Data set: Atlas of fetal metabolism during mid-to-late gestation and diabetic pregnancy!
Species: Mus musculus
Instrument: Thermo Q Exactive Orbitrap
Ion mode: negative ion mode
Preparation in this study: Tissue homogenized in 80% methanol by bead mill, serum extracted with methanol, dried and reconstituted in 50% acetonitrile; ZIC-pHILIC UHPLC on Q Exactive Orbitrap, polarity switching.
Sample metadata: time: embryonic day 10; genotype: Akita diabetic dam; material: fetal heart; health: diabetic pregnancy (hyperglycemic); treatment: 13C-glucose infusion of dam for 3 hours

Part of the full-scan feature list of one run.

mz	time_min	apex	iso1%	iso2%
485.7986	16.57	6.4e4	-	-
856.6760	16.57	5.1e4	-	-
599.7501	16.57	4.4e4	-	-
661.7188	16.57	3.3e4	-	-
95.0041	16.57	1.9e4	-	-
596.7439	16.63	2.4e4	-	-
348.8752	16.63	1.8e4	-	-
94.9549	16.63	1.7e4	-	-
670.6855	16.69	3.8e4	-	-
623.7101	16.69	3.1e4	-	-
509.7590	16.69	2.8e4	-	-
612.7185	16.69	2.3e4	-	-
792.6227	16.74	1.8e4	-	-
642.6685	16.74	1.3e4	-	-
442.7834	16.80	8.6e4	-	-
564.7216	16.80	7.8e4	-	-
602.6766	16.80	3.7e4	-	-
664.6773	16.80	3.4e4	-	-
686.6586	16.80	3.2e4	-	-
648.7034	16.80	2.9e4	-	-
830.5788	16.80	2.7e4	-	-
184.9522	16.80	2.7e4	-	-
708.6412	16.80	2.6e4	-	-
588.7011	16.80	2.2e4	-	-
626.7206	16.80	2.1e4	-	-
522.7269	16.80	2.1e4	-	-
517.7456	16.80	1.6e4	-	-
358.8001	16.86	1.9e5	-	-
480.7383	16.86	1.3e5	-	-
420.8009	16.86	1.0e5	-	-
360.7979	16.86	6.5e4	-	-
414.7665	16.86	6.0e4	-	-
458.7575	16.86	5.6e4	-	-
182.9979	16.86	4.7e4	-	-
116.9930	16.86	4.5e4	-	-
496.7124	16.86	4.4e4	-	-
482.7363	16.86	4.2e4	-	-
520.7301	16.86	3.8e4	-	-
580.6957	16.86	3.6e4	-	-
338.8158	16.86	3.6e4	-	-
182.9797	16.86	3.5e4	-	-
520.7575	16.86	3.2e4	-	-
542.7392	16.86	3.0e4	-	-
398.8179	16.86	2.7e4	-	-
444.7813	16.86	2.5e4	48	-
566.7190	16.86	2.4e4	-	-
294.8262	16.86	2.0e4	-	-
702.6314	16.86	1.8e4	-	-
502.7623	16.86	1.7e4	-	-
300.8600	16.86	1.5e4	-	-
420.8159	16.86	1.5e4	-	-
184.9861	16.86	1.4e4	-	-
376.8117	16.86	1.3e4	-	-
343.8294	16.86	1.2e4	-	-
336.8182	16.92	1.3e5	-	-
292.8284	16.92	7.1e4	-	-
436.7747	16.92	3.9e4	-	-
374.7741	16.92	3.8e4	-	-
422.7986	16.92	2.6e4	-	-
416.7648	16.92	2.5e4	-	-
157.9087	16.92	1.7e4	-	-
298.8772	16.98	3.9e4	-	-
194.9487	16.98	3.1e4	-	-
232.9053	16.98	2.7e4	-	-
364.8492	16.98	2.6e4	-	-
185.0291	16.98	2.5e4	-	-
182.9503	16.98	2.4e4	-	-
376.8012	16.98	2.2e4	-	-
482.7632	16.98	1.8e4	-	-
380.8231	16.98	1.7e4	-	-
404.8416	16.98	1.4e4	-	-
454.7902	16.98	1.4e4	-	-
161.9441	16.98	1.4e4	-	-
94.9676	16.98	1.4e4	-	-
235.1216	16.98	1.3e4	-	-
354.8315	16.98	1.2e4	-	-
156.9077	17.04	6.4e4	-	-
360.8269	17.04	4.3e4	-	-
278.8779	17.04	3.8e4	-	-
254.8632	17.04	3.8e4	-	-
320.8349	17.04	3.0e4	-	-
426.7960	17.04	2.9e4	-	-
466.7899	17.04	2.5e4	-	-
324.8566	17.04	2.2e4	-	-
160.9094	17.04	2.0e4	-	-
256.8641	17.04	1.9e4	-	-
172.9167	17.10	8.7e4	-	-
156.9390	17.10	5.0e4	-	-
210.9262	17.10	4.3e4	-	-
158.9082	17.10	2.1e4	-	-
442.7708	17.10	1.9e4	-	-
296.8568	17.10	1.7e4	-	-
338.8455	17.10	1.6e4	-	-
222.0210	17.10	1.5e4	-	-
458.8043	17.10	1.4e4	-	-
480.7842	17.10	1.4e4	-	-
306.0038	17.10	1.3e4	-	-
382.8640	17.10	1.2e4	-	-
344.8527	17.16	4.7e4	-	-
222.9111	17.16	3.0e4	-	-
